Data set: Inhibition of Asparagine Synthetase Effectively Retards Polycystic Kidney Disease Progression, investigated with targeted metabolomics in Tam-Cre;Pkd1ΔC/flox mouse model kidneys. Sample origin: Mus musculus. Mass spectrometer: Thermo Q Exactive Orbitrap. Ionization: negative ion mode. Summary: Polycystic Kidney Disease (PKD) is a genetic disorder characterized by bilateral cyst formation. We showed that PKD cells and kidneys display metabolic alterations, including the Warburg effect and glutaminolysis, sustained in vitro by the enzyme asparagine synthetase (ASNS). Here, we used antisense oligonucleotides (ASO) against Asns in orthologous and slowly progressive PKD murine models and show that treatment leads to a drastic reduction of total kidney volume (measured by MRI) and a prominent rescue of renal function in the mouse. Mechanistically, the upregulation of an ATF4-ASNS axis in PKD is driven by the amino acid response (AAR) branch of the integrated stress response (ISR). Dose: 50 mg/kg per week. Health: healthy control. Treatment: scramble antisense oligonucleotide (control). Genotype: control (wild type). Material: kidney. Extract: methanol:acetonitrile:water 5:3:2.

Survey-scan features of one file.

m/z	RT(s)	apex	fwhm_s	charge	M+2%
337.311	179	2.0e5	5	-	-
671.565	179	1.1e5	2	-	-
341.270	179	4.1e5	2	1	9
309.174	179	7.6e4	14	-	-
78.919	180	5.8e5	38	-	-
499.364	180	1.8e5	2	1	-
269.212	180	6.6e4	6	-	-
297.119	180	6.4e4	5	-	-
116.926	180	5.4e5	4	-	-
367.215	180	1.0e5	3	-	-
723.980	180	8.0e4	2	-	-
117.933	180	1.5e5	4	-	-
115.051	180	6.4e4	2	-	-
83.025	181	6.5e5	1	-	-
366.222	181	1.4e5	4	-	-
801.565	181	7.2e4	3	-	-
136.863	181	1.5e5	2	-	-
306.201	181	7.2e4	8	-	-
797.534	182	2.3e5	5	1	-
159.942	182	1.4e5	3	-	-
903.525	182	1.0e5	5	-	-
538.387	182	8.0e4	2	-	-
88.004	182	3.3e5	14	-	-
99.926	182	3.2e5	12	-	-
68.996	182	2.5e5	39	-	-
116.938	182	6.2e4	3	-	-
313.079	182	6.2e4	4	-	-
185.046	182	6.1e4	6	-	-
85.030	182	5.9e4	13	-	-
136.863	182	1.7e5	4	-	-
775.549	182	1.2e5	6	-	-
759.518	182	9.3e4	6	-	-
839.563	182	6.6e4	2	-	-
876.506	182	6.3e4	2	-	-
486.273	182	8.6e4	18	-	-
83.025	183	4.9e5	2	-	-
106.041	183	3.4e5	2	-	-
496.320	183	9.1e4	3	-	-
199.098	183	7.7e4	11	-	-
807.603	183	7.0e4	2	-	-
65.059	184	7.4e5	2	-	-
613.560	184	2.4e5	3	-	-
337.236	184	1.9e5	3	-	-
315.254	184	1.5e5	2	-	-
293.207	184	1.4e5	2	-	-
790.594	184	8.9e4	2	-	-
249.153	184	6.1e4	5	-	-
561.438	184	6.3e5	3	1	-
495.318	184	3.7e5	2	-	-
291.210	184	3.6e5	2	-	-
160.937	184	1.9e5	13	-	-
397.254	184	9.9e4	4	-	-
533.455	184	8.7e4	2	-	-
621.404	184	8.4e4	3	-	-
655.457	184	6.4e4	9	-	-
229.144	184	6.4e4	3	-	-
135.895	184	6.8e5	2	-	-
159.939	184	6.3e5	16	-	-
180.034	184	3.3e5	8	-	-
99.926	184	3.0e5	4	-	-
65.170	184	2.5e5	3	-	-
355.158	184	2.5e5	2	-	-
132.900	184	2.4e5	4	-	-
429.213	184	2.2e5	2	-	-
299.259	184	1.9e5	3	-	-
513.355	184	1.6e5	3	-	-
569.329	184	1.5e5	1	-	-
317.251	184	1.5e5	2	-	-
241.072	184	1.4e5	4	-	-
588.528	184	1.4e5	3	-	-
395.293	184	9.4e4	11	-	-
789.592	184	9.3e4	2	-	-
137.987	184	8.8e4	25	-	-
194.906	184	8.6e4	7	-	-
84.009	184	7.6e4	9	-	-
808.605	184	7.1e4	1	-	-
661.527	184	6.4e4	3	-	-
705.535	184	6.4e4	2	-	-
173.046	184	5.5e5	9	-	-
161.914	184	2.8e5	4	-	-
487.268	184	1.6e5	2	-	-
513.365	184	9.9e4	2	-	-
614.563	184	9.2e4	4	-	-
159.030	184	7.0e4	17	-	-
571.326	184	6.3e4	7	-	-
317.124	184	6.0e4	5	-	-
639.415	185	1.2e5	2	-	-
724.485	185	1.0e5	2	-	-
680.478	185	7.4e4	5	-	-
223.028	185	6.7e4	11	-	-
369.259	185	1.2e5	10	-	-
97.328	185	1.1e5	2	-	-
242.176	185	1.1e5	3	-	-
201.113	185	6.0e4	10	-	-
528.310	185	1.2e5	5	-	-
537.489	185	9.5e4	2	-	-
843.595	185	8.8e4	5	-	-
808.513	185	7.7e4	2	-	-
223.118	185	6.9e4	4	-	-
913.581	185	1.3e5	4	1	-
